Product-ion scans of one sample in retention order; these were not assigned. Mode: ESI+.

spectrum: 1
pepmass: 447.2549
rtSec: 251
mz_values: [447.2570,237.0757,428.3122,193.0488,429.1166,385.0994,161.1315,271.2051,341.0652,359.0760,194.0499,445.2790,149.0208,445.2232,179.0416,422.1949,146.1038,430.1192,136.1249,221.1381,156.0992,167.1211,429.3233,158.1185,193.0182,237.0165,419.1344,430.3277,175.1081,238.0780,164.1070,214.1584,355.2592,363.1592,385.1387,405.2403]
intensity_values: [100,11,11,10,9,7,4,4,4,4,3,3,3,3,3,3,2,2,2,2,2,2,2,2,2,2,2,2,2,2,2,2,2,2,2,1]

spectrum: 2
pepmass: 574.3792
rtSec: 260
mz_values: [143.1056,574.3809,133.0842,557.3491,89.0581,572.3267,144.1085,557.2703,99.0784]
intensity_values: [100,53,15,15,12,9,7,5,4]

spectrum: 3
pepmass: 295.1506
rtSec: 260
mz_values: [295.1537,235.1331,135.1148,95.0814,277.2121,213.1436,153.1277,293.1378,279.2445,181.0437,234.1493,98.0720,192.0913,136.9048,237.1075,290.0504,179.0741,154.1258,184.0677]
intensity_values: [100,15,10,8,6,5,4,4,3,3,3,2,2,2,2,2,2,2,2]

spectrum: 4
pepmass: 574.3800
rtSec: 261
mz_values: [143.1056,574.3816,133.0854,557.3481,89.0580,221.1367,190.1172,558.3637,572.3353,571.3063,218.0985,220.0986,393.2152,309.1915,144.0716,381.2290,169.1193,264.1626,214.0452,231.1600,370.0566,491.1054,572.8566,160.0442,193.1109,210.2215,300.8585,571.2481,163.0510,265.1621,298.9942,355.8925,177.1126,296.1436]
intensity_values: [100,61,27,20,18,12,10,10,8,8,8,7,7,6,6,6,5,5,5,5,5,5,5,5,5,5,5,5,5,5,5,5,5,5]

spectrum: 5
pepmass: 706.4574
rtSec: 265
mz_values: [143.1056,706.4612,704.4086,144.1067,689.4332,133.0836,704.8986,89.0622,584.4514,571.3561,165.0925,177.1124,222.0183,192.1188,210.1158,378.1990,146.0971,241.8282,497.2852,693.3843,691.4568,140.9953,195.0966,365.0665,621.2869,256.1256,543.2979,195.9141,284.1422,613.2847,627.4313,703.3358,88.0473,187.1283,295.1738,303.0384]
intensity_values: [100,52,14,12,10,8,8,8,7,7,7,6,6,6,6,6,6,6,6,6,5,5,5,5,5,5,5,5,5,5,5,5,4,4,4,4]

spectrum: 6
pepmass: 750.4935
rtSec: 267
mz_values: [750.4885,143.1048,133.0884,89.0577,748.4358,748.9794,669.0952,177.1119,109.0662,111.0723,748.9525,149.1003,178.0988,344.1966,747.2484,547.2202,709.4354,156.0933,448.2248,671.9954,691.4000,437.1777,650.3221,193.0488,197.1146,211.1309,451.1843,483.0428,626.4017,221.0673,146.0953,224.1704,362.1512,469.7333,649.2435,385.0345]
intensity_values: [100,68,57,37,33,15,15,14,14,13,13,13,13,12,12,11,11,11,10,10,10,10,10,10,10,10,10,10,10,9,9,9,9,9,9,9]

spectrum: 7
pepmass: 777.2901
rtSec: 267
mz_values: [777.2931,133.0838,210.1068,430.1229,177.1064,314.2261,439.2163,723.3499,291.1767,178.1288,294.9821,91.0493,744.3036,748.4310,318.1169,384.1304,691.4305,721.4731,326.1183,497.2596,545.2344,204.1194,355.1567,611.2893,81.0703,89.0573,247.1700,382.1471,552.3204,283.1786,774.1104,215.0274,269.1090,273.9162,367.1997,459.2528]
intensity_values: [100,16,14,11,10,10,9,9,9,8,8,8,8,8,8,8,8,8,7,7,7,7,7,7,7,7,7,7,7,7,7,6,6,6,6,6]

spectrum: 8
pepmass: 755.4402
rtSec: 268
mz_values: [755.4386,133.0859,177.1158,385.0965,265.1654,671.4309,175.0952,245.1798,655.2845,667.3781,356.1746,434.0229,753.4326,540.3086,120.0811,183.1351,497.2813,501.7252,708.2725,753.3586,161.1205,521.2853,677.3742,438.0214,704.8479,83.0504,308.3837,635.2536,656.4418,704.9100,743.0707,160.9829,243.3007,345.6942,412.2527,641.3033]
intensity_values: [100,17,14,11,11,9,8,8,8,7,7,7,7,6,6,6,6,6,6,6,6,6,6,5,5,5,5,5,5,5,5,5,5,5,5,5]

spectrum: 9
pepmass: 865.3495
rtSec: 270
mz_values: [865.3583,133.0860,863.4889,393.1958,576.3120,154.0882,149.1029,508.6915,787.3638,862.5485,131.0850,237.0764,761.5120,863.4431,142.0490,655.3113,861.4247,169.0986,177.1174,185.1269,386.0696,429.1114,863.5948,427.2073,647.3664,250.9230,408.2299,430.1481,849.3106,861.3761,267.2179,753.3217,862.3785,135.0884,748.0129,805.3967]
intensity_values: [100,15,14,13,11,11,11,10,10,10,10,10,10,10,10,10,10,10,10,10,10,10,10,9,9,9,9,9,9,9,8,8,8,8,8,8]

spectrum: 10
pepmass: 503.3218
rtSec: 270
mz_values: [503.3167,89.0568,159.1210,501.7888,471.5586,325.1931,189.0487,255.0968,149.0588,179.0331,320.1765,458.2570,400.2800,103.0753,128.0447,277.1007,339.0881,171.1145,204.1479,321.1508,482.2168,132.0890,210.1151,227.0922,85.0620,97.0656,177.1138,222.0540,317.9749,320.9485,485.0459,284.2096,422.1515,151.0731,166.0892,205.1198]
intensity_values: [100,16,12,10,9,9,8,8,7,7,7,7,7,6,6,6,6,6,6,6,6,6,6,6,6,6,6,6,6,6,6,6,6,5,5,5]

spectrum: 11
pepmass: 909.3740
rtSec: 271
mz_values: [909.3641,507.2822,288.1752,237.0764,472.6622,707.3401,401.2475,219.1122,222.9345,905.7209,170.8988,344.2158,524.6714,149.0790,241.0672,473.1394,516.2682,609.1319,642.8120,786.9857,148.1157,309.1655,799.0945,867.3247,282.1483,641.2675,849.2697,153.0667,197.1324,837.7533,89.0588,167.0670,876.9616,143.1070,183.1064,201.1595]
intensity_values: [100,17,12,11,10,10,9,9,9,9,9,9,9,9,8,8,8,8,8,8,8,8,8,8,8,8,8,7,7,7,7,7,7,7,7,7]

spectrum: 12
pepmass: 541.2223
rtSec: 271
mz_values: [541.2231,538.3466,133.0854,89.0581,219.1251,217.1198,355.2669,539.1996,117.0586,283.1870,235.7996,109.1060,80.0520,161.1306,301.1364,177.1134,227.1756,302.1460,421.1729,481.2509,124.0789,429.1219,474.2647,87.0457,120.0846,210.1252,437.1673,501.3048,538.3846,422.1922,515.3076,165.0904,266.1603,397.2443,458.1948,183.1350]
intensity_values: [100,26,20,17,17,16,15,15,13,13,12,12,11,11,11,11,11,10,10,10,10,9,9,9,9,9,9,9,9,8,8,8,8,8,8,8]

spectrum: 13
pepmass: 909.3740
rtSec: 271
mz_values: [909.3763,193.0461,430.1231,338.8756,431.1212,95.0474,89.0574,507.2862,905.4566,405.2214,150.0936,313.0337,546.4614,891.4709,421.2647,429.9561,492.9917,648.9340,653.3354,237.0723,285.1345,610.6627,239.0641,293.1467,371.2243,535.3082,906.4318,197.1062,258.0336,314.1744,607.2026,249.0771,309.1818,425.2036,700.1945,833.4995]
intensity_values: [100,17,16,15,14,13,12,12,11,11,11,11,11,11,10,10,10,10,10,10,10,10,10,9,9,9,9,9,9,9,9,9,9,9,9,9]

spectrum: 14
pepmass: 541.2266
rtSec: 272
mz_values: [541.2299,133.0880,89.0578,539.2081,221.1515,219.1387,481.2204,177.1112,199.1235,139.1143,539.2493,99.0770,538.3326,166.0871,466.9878,87.0400,224.0816,533.6563,154.0919,302.1522,142.0925,539.2780,361.1610,466.2317,177.0852,384.7363,176.1054,371.2007,218.0960,241.1206,143.1095,152.0501,155.1036,183.1145,189.1670,447.2537]
intensity_values: [100,23,22,18,17,17,17,16,15,14,14,13,12,12,12,11,11,11,11,11,11,11,10,10,9,9,9,9,9,9,8,8,8,8,8,8]

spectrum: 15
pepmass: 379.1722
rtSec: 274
mz_values: [379.1734,319.1524,121.0994,301.1608,177.1257,122.1030,361.2876,238.1500,93.0680,237.1478,181.1300,139.0832,148.0839,196.8206,259.1296,331.8767,107.0449,108.9575,321.1742,302.1765,320.1397,279.1106,361.1317,197.1495,109.0651,286.1881,175.0761,376.9995,161.0901,272.1389,302.0672,362.2898,85.0654,150.9706,161.1284,171.0106]
intensity_values: [100,51,32,26,15,10,10,9,9,9,8,6,6,6,6,5,5,5,5,5,5,5,5,4,4,4,4,4,4,4,4,4,4,4,4,4]

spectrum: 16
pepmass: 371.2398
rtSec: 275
mz_values: [371.2422,237.1442,177.1269,195.1396,149.1299,257.0025,353.2528,93.0674,369.6783,251.0946,302.7801,335.9628,297.2402,247.1677,339.8756,237.1164,254.9172,358.0883,369.2249,243.0812,255.0693,305.2225,339.1870,343.8819,99.0422,137.0579,244.9793,257.1964,283.0534,183.0959,235.1708,239.0591,295.9542,159.1140,235.1335,329.1907]
intensity_values: [100,32,10,10,9,9,8,6,6,6,6,6,6,5,5,5,5,5,5,5,4,4,4,4,4,4,4,4,4,4,4,4,4,4,4,4]

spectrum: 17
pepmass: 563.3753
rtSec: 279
mz_values: [563.3788,561.3192,89.0596,133.0839,193.1117,303.1405,447.2010,98.0718,314.6716,483.2887,183.1448,190.1171,539.7831,147.1169,137.1108,190.0519,243.1535,287.1710,385.1392,124.0816,556.3058,137.1386,503.3295,334.1463,109.0370,121.0467,351.2263,171.1338,551.0037,561.2651,80.0428,216.1252,121.0974,338.2016,367.2475,498.0168]
intensity_values: [100,22,14,9,6,5,5,5,5,5,5,4,4,4,4,4,4,4,4,4,4,4,4,4,4,4,4,3,3,3,3,3,3,3,3,3]

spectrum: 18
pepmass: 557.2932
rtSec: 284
mz_values: [557.2946,117.0860,555.3017,321.2449,541.3962,554.0945,515.2847,422.0397,319.2046,80.0516,217.1290,175.1336,233.1521,325.1621,177.1106,190.1201,184.1478,277.0876,223.1743,454.2128,87.0405,102.0728,213.1419,479.3281,160.0563,171.0830,349.2490,89.0574,97.0626,189.1183,209.0993,490.8804,554.7234,537.3701,539.3466,232.9437]
intensity_values: [100,5,4,3,3,3,3,3,3,3,3,3,3,3,3,3,3,3,2,2,2,2,2,2,2,2,2,2,2,2,2,2,2,2,2,2]

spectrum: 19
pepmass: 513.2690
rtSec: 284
mz_values: [513.2678,425.2014,171.1371,133.0885,461.2346,443.2043,475.3032,336.0131,233.1460,364.1913,139.1000,151.1438,221.0851,391.2560,511.2746,118.0798,395.2317,491.2096,142.9990,359.1813,347.2122,234.1674,265.0918,181.0318,221.1575,481.2621,376.2229,119.0874,141.0222,321.2198,511.2072,236.0965,248.0401,495.8968,272.1209,397.3525]
intensity_values: [100,11,10,10,9,8,6,6,5,5,5,5,4,4,4,4,4,4,4,4,4,4,4,4,4,4,3,3,3,3,3,3,3,3,3,3]

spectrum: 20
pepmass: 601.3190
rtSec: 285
mz_values: [601.3223,599.2701,89.0597,479.2087,599.3275,119.0926,598.3467,599.2325,157.0993,552.7377,413.2259,407.1971,232.1255,161.1333,221.1328,334.2605,597.2954,366.2034,598.6362,128.0612,397.2500,410.2325,350.1362,584.3329,121.0983,402.2141,436.7166,85.0298,220.0434,550.6021,293.1821,362.1985,225.0877,315.2645,384.9767,387.2465]
intensity_values: [100,17,7,6,5,4,4,4,4,4,4,3,3,3,3,3,3,3,3,3,3,3,3,3,3,3,3,3,3,3,2,2,2,2,2,2]

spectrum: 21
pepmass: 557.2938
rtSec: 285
mz_values: [557.2930,89.0576,166.0877,555.2327,133.0845,141.0899,215.1313,241.1807,187.1382,511.3167,554.2805,555.3151,493.2922,510.7551,194.1412,266.1600,377.2302,157.1210,439.0981,157.0965,199.1330,174.9828,394.2044,483.2555,173.0579,181.0020,477.2458,255.1628,277.0772,526.3041,544.1744,247.1537,369.1736,405.7713,243.0866,307.2364]
intensity_values: [100,9,8,8,7,6,6,6,5,5,5,5,5,5,5,5,5,4,4,4,4,4,4,4,4,4,4,4,4,4,4,4,4,4,4,4]

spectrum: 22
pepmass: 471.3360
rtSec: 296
mz_values: [171.1375,453.3053,172.1405]
intensity_values: [100,16,10]

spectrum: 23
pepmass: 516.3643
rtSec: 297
mz_values: [171.1375,514.3586,497.3329,172.1414,498.3347,89.0581]
intensity_values: [100,21,17,11,5,4]

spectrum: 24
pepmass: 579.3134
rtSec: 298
mz_values: [579.3115,577.3130,171.1388,401.2858,155.0978,576.3329,174.0716,290.1597,484.3054,143.0325,483.3008,133.0900,149.0539,384.9183,218.0949,425.2198,163.1441,284.1334,548.1970,87.0378,259.1752,360.1537,156.0062,559.3641,213.1477,241.1847,312.6804,117.1541,299.1740,403.2148,262.0435,410.1748,431.7268,145.0468,295.1842,326.1165]
intensity_values: [100,27,12,8,3,2,2,2,2,2,2,2,2,2,2,2,2,2,2,2,2,2,1,1,1,1,1,1,1,1,1,1,1,1,1,1]

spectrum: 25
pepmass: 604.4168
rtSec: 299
mz_values: [171.1376,602.4117,585.3841,172.1415,89.0579,133.0847]
intensity_values: [100,47,13,10,7,7]

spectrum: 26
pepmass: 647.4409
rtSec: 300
mz_values: [171.1376,647.4418,172.1405,629.4114,89.0578,133.0850]
intensity_values: [100,17,13,11,8,7]

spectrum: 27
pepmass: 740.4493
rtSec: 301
mz_values: [740.4482,595.3298,171.1365]
intensity_values: [100,3,3]

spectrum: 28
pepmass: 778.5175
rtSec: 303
mz_values: [171.1374,778.5169,172.1407,133.0849,89.0584]
intensity_values: [100,61,10,9,7]

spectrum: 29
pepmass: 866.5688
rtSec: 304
mz_values: [171.1381,866.5718,172.1402,89.0577,133.0843,472.2457,849.5317,473.2191,426.4888,383.2104,678.3502,864.5218,323.2583,491.2919,580.1994,195.1143]
intensity_values: [100,81,21,21,10,7,7,6,6,5,5,5,5,5,5,4]

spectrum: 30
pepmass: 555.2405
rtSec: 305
mz_values: [555.2427,553.2607,173.1329,495.2205,171.1365,493.2398,131.0832,435.1986,433.2218,375.1815,495.2747,548.2988,231.1752,253.1616,177.1196,141.0703,494.2362,553.1912,434.2051,89.0614,182.0409]
intensity_values: [100,90,36,24,22,19,11,8,8,7,6,5,5,5,5,4,4,4,4,4,4]

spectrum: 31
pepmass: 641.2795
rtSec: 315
mz_values: [641.2799,639.3003,199.1482,581.2603,521.2362,579.2697,582.2603,357.1433,133.0850,461.2107,561.2944,522.2366,519.2447,200.1511,580.2762,462.2240,143.0835,169.1068,520.2661,638.3136,171.1352,197.1152,259.1734,332.2089,221.1373,441.3537,330.2132,638.4456,253.2406,367.8763,459.2229,622.3718,461.2683,327.1984,219.1400,231.1253]
intensity_values: [100,38,25,19,11,7,5,5,4,4,4,4,4,4,4,4,3,3,3,3,3,3,2,2,2,2,2,2,2,2,2,2,2,2,2,2]

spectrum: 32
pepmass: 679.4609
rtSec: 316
mz_values: [679.4620,677.4159,677.3670,259.1706,560.2740,129.0715,335.1645,497.9652,677.8901,630.4075,199.1500,677.5116,147.1138,559.2812,367.1945,602.6849,177.1123,253.0834,427.2342,507.1625,119.0886,133.0641,522.2849,133.0851,143.0823,257.1916,557.2894,358.2074,359.3029,405.1639,465.2703,257.1521,377.2604,378.2316,443.2544,557.2350]
intensity_values: [100,3,3,3,2,2,2,2,2,2,1,1,1,1,1,1,1,1,1,1,1,1,1,1,1,1,1,1,1,1,1,1,1,1,1,1]

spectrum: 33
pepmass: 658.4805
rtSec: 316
mz_values: [117.0905,175.1314,233.1733,407.3018,99.0796,655.3257,658.4897,349.2607,291.2194,335.1664,655.3005,655.4268,185.1494,301.0829,226.8759,261.8402,189.0922,480.2985,124.0768,349.1896,379.0317,501.1918,205.1292,408.7846,450.7438,122.0638,225.2240,350.2579,263.1828,293.1076,295.1799,332.1368,357.1402,377.1507,144.0761,223.0720]
intensity_values: [100,53,17,15,15,11,11,11,10,10,10,9,9,7,7,7,6,6,6,6,6,6,6,6,6,6,6,6,5,5,5,5,5,5,5,5]

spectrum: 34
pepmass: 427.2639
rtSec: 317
mz_values: [285.2432,286.2436,425.2602,187.1469,408.2603,365.2301,254.2453,409.2530,130.0733,227.2065,242.9486,125.1289,191.1467,155.0078,325.2063,411.3516,146.1014,147.0762,157.1235,165.0919,126.0202,198.1401,118.9431,175.1470,248.1748,265.1590,185.0223,233.1578,321.1969,366.2081,372.2501,166.0874,251.1711,123.0673,141.0718,151.0746]
intensity_values: [100,33,15,14,14,12,11,11,11,10,10,9,9,8,8,8,8,8,8,8,8,8,7,7,7,7,7,7,7,7,7,6,6,6,6,6]

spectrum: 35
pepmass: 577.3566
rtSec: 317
mz_values: [577.3523,145.1014,318.2205,165.0903,102.0715,419.2201,575.3837,298.1276,166.1616,524.3597,161.1260,133.0928,303.1800,115.0733,415.2607,439.2596,177.0935,187.1618,261.1700,537.8619,391.2345,394.2187,87.0433,337.2156,521.2347,125.1039,146.1005,200.1526,254.1410,89.0535,147.0991,227.2018,279.2341,335.3036,373.1727,575.2950]
intensity_values: [100,9,9,8,8,8,8,8,8,7,7,7,7,7,6,6,6,6,6,6,6,6,6,5,5,5,5,5,5,5,5,5,5,5,5,5]

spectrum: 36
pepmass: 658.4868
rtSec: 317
mz_values: [175.1314,117.0895,233.1709,185.1514,89.0577,115.0719,656.2958,291.2107,595.3115,655.3566,655.2853,357.1951,198.1623,349.1838,483.3806,299.1914,440.2773,655.3207,99.0812,269.2161,407.3080,571.2522,221.1358,510.7772,166.0870,175.0986,159.1429,183.1762,234.1783,656.8786,176.1422,249.1855,367.1920,656.3737,149.0214,194.1433]
intensity_values: [100,98,51,40,25,22,22,21,21,19,18,15,13,13,12,12,12,12,11,11,11,11,11,10,10,10,10,10,10,10,9,9,9,9,9,9]

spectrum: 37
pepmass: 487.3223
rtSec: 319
mz_values: [487.3284,426.1458,444.1511,421.1362,187.1507,89.0580,251.1774,247.1692,427.2288,444.1901,318.2077,353.2403,383.1562,87.0486,133.0871,135.1158,282.7247,485.3131,175.1441,119.0839,382.7044,248.1693,145.0836,213.1159,327.0362,385.1244,213.1617,399.1548,424.1674,209.0967,383.1096,449.1476,293.2074,167.1029,367.1081,424.2410]
intensity_values: [100,31,31,26,16,16,15,14,14,13,13,13,13,12,12,11,11,11,10,10,9,9,9,9,9,9,8,8,8,8,8,8,8,8,8,8]

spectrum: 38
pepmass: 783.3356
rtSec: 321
mz_values: [783.3309,723.3190,663.3033,724.3193,387.1568,136.1172,781.4571,167.0828,144.0850,307.7326,750.9304,341.2115,345.1722,598.1795,683.3135,667.3547,543.2496,779.3846,89.0603,113.0562,351.1286,423.2134,547.2975,779.5231,129.0750,215.1344,700.2969,779.4788,339.2845,363.1965,767.5012,171.1102,177.1176,181.1613,699.3264,265.1432]
intensity_values: [100,32,21,20,18,17,17,17,15,15,15,14,14,13,13,12,12,12,12,12,11,11,11,11,11,11,11,11,10,10,10,10,10,10,10,10]

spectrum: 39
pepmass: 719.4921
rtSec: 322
mz_values: [357.2791,358.2840,375.2856,339.2666,221.1511,215.1785,355.2655,321.2543,135.1164]
intensity_values: [100,28,11,9,7,6,6,4,4]

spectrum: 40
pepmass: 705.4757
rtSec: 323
mz_values: [357.2790,355.2628,373.2717,358.2802,337.2528,338.2588,375.2905,374.2756,225.1605,322.2610,339.2717,133.1020,175.1497,356.2761,285.1866,345.2043,147.1186,195.1377,135.1164]
intensity_values: [100,35,33,31,12,11,10,10,7,6,6,5,5,5,5,5,4,4,4]

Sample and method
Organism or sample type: Homo sapiens
Acquired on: maXis
Study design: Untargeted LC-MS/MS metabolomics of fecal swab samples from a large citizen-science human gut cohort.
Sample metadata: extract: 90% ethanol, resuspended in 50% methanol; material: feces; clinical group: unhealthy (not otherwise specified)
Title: AmericanGut3K dataset
Tags: Fecal
MassIVE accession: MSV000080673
